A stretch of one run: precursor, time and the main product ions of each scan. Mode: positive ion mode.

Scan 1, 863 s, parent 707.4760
707.4730/1000; 607.3882/269; 674.4293/139; 469.3328/110; 695.7552/72; 369.3330/69; 551.3287/61; 703.9765/61; 209.2384/58; 397.2879/58; 402.2438/58; 446.3421/58; 265.1620/55; 266.2092/55

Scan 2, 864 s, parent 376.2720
201.1709/1000; 216.0890/658; 256.8892/658; 118.0724/605; 215.0949/605; 91.0583/526; 257.1066/526; 319.1916/526; 358.3184/526; 207.8394/500; 167.1494/474; 193.1017/474

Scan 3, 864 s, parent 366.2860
85.1040/1000; 215.0958/666; 250.1156/666; 265.1060/645; 265.0938/533; 310.2599/533; 351.2047/533; 266.2898/489; 193.0857/467; 238.1158/467; 336.2657/467; 279.1464/445; 77.0441/400; 163.0693/400

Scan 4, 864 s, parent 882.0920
882.0918/1000; 101.0597/341; 687.6951/203; 369.2974/108; 233.1769/95; 839.7546/88; 865.6544/85; 59.0524/78; 175.1322/71; 702.5282/68; 101.0869/64; 237.1643/64; 866.0078/64; 673.4376/61

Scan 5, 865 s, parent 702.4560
702.4631/1000; 450.4013/75; 127.0753/55; 531.4081/55; 97.9506/52; 619.3849/50; 684.5301/50; 175.1458/47; 244.0669/45; 314.3142/45; 383.1963/45

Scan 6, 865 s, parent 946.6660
946.6631/1000; 777.4926/196; 874.1230/196; 576.6691/189; 399.2372/183; 654.3666/183; 449.1861/145; 657.9425/139; 581.0184/126; 673.3777/114

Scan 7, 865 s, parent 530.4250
274.9275/1000; 290.0971/849; 364.2896/849; 489.4213/849; 333.7455/818; 377.1092/757; 65.0387/546; 187.0430/546; 474.3423/546

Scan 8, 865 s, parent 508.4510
210.1508/1000; 111.0451/185; 182.1509/182; 128.0682/160; 211.1448/94; 128.0770/84; 100.0769/83; 480.3284/46; 111.0361/43; 183.1526/29; 100.1097/28; 129.0657/28; 211.1615/28; 273.1526/28

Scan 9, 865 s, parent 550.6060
511.3866/1000; 421.2177/931; 365.2717/818; 351.3844/591; 126.9760/568; 439.2080/523; 447.2947/432; 488.9394/432; 113.1341/409; 327.2389/409; 346.2067/409; 516.4805/409

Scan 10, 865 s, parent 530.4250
452.4271/1000; 487.2576/1000; 447.2564/960; 278.1870/800; 482.3825/800; 296.1634/760; 105.0002/720; 359.2685/720

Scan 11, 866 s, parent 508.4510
210.1495/1000; 128.0760/158; 128.0703/155; 111.0459/87; 182.1516/83; 100.0809/82; 211.1601/65; 100.0746/57; 211.1476/54; 425.2704/35; 412.3316/31; 83.0915/29; 110.0612/22; 110.0667/22

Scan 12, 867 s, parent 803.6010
803.6093/1000; 557.3195/126; 755.5286/106; 285.2452/79; 662.4830/79; 523.1932/76; 633.9611/71; 118.0946/68; 760.4742/62; 158.1126/59; 343.1522/59; 372.2246/56; 206.0450/53; 656.4775/53

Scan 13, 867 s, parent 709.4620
709.4675/1000; 664.4637/103; 554.8817/100; 668.9894/95; 282.2594/83; 565.4747/73; 145.0655/71; 106.0599/66; 326.2367/64; 608.3949/62; 236.1571/59; 609.3765/59; 190.9501/55; 500.9327/55

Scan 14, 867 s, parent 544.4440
265.2661/1000; 189.1523/765; 243.1830/735; 493.3600/706; 496.9910/706; 504.9208/706; 127.0664/559; 534.7912/559; 449.9915/529; 454.2257/529; 503.4148/529; 517.3146/529

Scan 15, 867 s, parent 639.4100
224.1212/1000; 248.0604/604; 442.1968/528; 546.6971/528; 599.3350/528; 346.0551/453; 192.9488/415; 328.3433/377; 454.3798/358; 533.4857/358; 598.2888/358; 623.4348/358; 99.0803/340; 622.5187/340

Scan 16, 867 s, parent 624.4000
536.3930/1000; 255.0832/667; 348.0924/639; 319.2296/556; 426.4020/528; 347.2430/500; 621.7056/500

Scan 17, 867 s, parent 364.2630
324.9871/1000; 289.1379/909; 165.0409/849; 227.7359/849; 206.0867/727; 98.9835/667; 212.1394/637; 80.0220/606; 170.0909/606; 159.1154/546; 235.1280/546

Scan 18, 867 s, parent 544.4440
349.1603/1000; 534.8219/965; 74.0946/793; 499.9075/793; 135.0225/724; 175.0393/724; 485.4319/724; 55.0568/689; 290.1748/689; 292.2016/655; 362.8268/655; 252.0366/621; 503.4056/621

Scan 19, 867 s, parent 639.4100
511.3615/1000; 211.0842/953; 397.2668/953; 427.3414/953; 147.1182/905; 592.3962/857

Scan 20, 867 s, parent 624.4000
133.1089/1000; 369.1746/600; 607.7443/575; 584.3546/550; 169.1028/525; 227.0772/500; 590.3988/500; 182.1129/475; 214.1786/475; 321.2388/475; 353.3289/450; 455.2845/450; 478.9638/450; 516.7005/450

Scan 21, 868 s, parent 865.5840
865.5796/1000; 829.6492/77; 713.4782/69; 784.9531/69; 682.5569/61; 114.1453/58; 757.9503/58; 782.0408/58; 137.1315/55; 525.4073/53; 606.4955/50; 612.4321/50; 683.3139/50

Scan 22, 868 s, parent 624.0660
229.0572/1000; 135.0757/750; 315.1441/682; 310.2927/546; 366.3351/546; 503.4332/546; 196.1067/455; 584.4963/432; 406.2471/409

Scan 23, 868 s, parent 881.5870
881.5943/1000; 819.6440/111; 674.5349/97; 407.2967/69; 802.4717/63; 599.4554/57; 372.2898/55; 81.0738/48; 493.3587/46; 197.1093/42; 224.0194/42; 349.2501/42; 732.5403/40; 819.6099/40

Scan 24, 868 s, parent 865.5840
865.5798/1000; 342.3497/86; 441.3124/71; 832.5637/65; 305.2595/64; 593.4798/62; 622.4037/52; 117.0901/49; 399.4136/49; 828.4753/41; 632.6518/39; 830.6404/39; 179.1175/37; 337.1950/37

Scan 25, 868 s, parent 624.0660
431.4849/1000; 176.1333/714; 411.3658/678; 543.5132/678; 318.1659/643

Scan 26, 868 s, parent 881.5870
881.5946/1000; 581.4705/117; 698.9896/109; 159.1275/84; 528.4116/82; 458.8497/79; 303.1546/74; 177.0935/71; 403.2702/71; 275.2188/65; 365.9103/65; 607.3948/65; 629.5927/65; 566.9816/60

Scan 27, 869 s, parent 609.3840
569.3893/1000; 569.4248/809; 533.4171/335; 571.4899/335; 528.9751/289; 592.4891/277; 503.9861/266; 326.2991/254; 267.2518/243; 569.3640/243; 124.0891/231; 549.5601/231; 375.2109/219; 546.3839/219

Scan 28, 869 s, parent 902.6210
902.6221/1000; 324.9361/38; 700.4127/38; 605.7312/37; 545.1491/32; 880.5919/32; 588.8144/31; 703.8989/30; 312.2915/28; 579.4736/25; 702.1323/25

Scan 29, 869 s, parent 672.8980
651.4498/1000; 385.2775/689; 497.2954/393; 369.3735/344; 358.2989/328; 451.2643/328; 235.1427/311; 616.8571/311; 655.4105/311; 651.7716/295

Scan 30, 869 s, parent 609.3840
609.3929/1000; 569.4031/149; 568.9539/89; 592.5240/80; 573.6503/72; 206.8900/67; 299.1952/67; 590.0646/65; 81.0664/58; 438.4452/55; 239.1421/53; 163.1416/51; 541.9877/51; 591.5649/51

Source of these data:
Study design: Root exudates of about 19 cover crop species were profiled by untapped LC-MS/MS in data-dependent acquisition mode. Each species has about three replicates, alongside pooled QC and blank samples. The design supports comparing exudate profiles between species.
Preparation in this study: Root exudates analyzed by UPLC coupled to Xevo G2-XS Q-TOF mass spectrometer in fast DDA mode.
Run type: pooled QC
Data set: CoverCrop RootExudates LCMS/MS DDA
Tags: cover crops
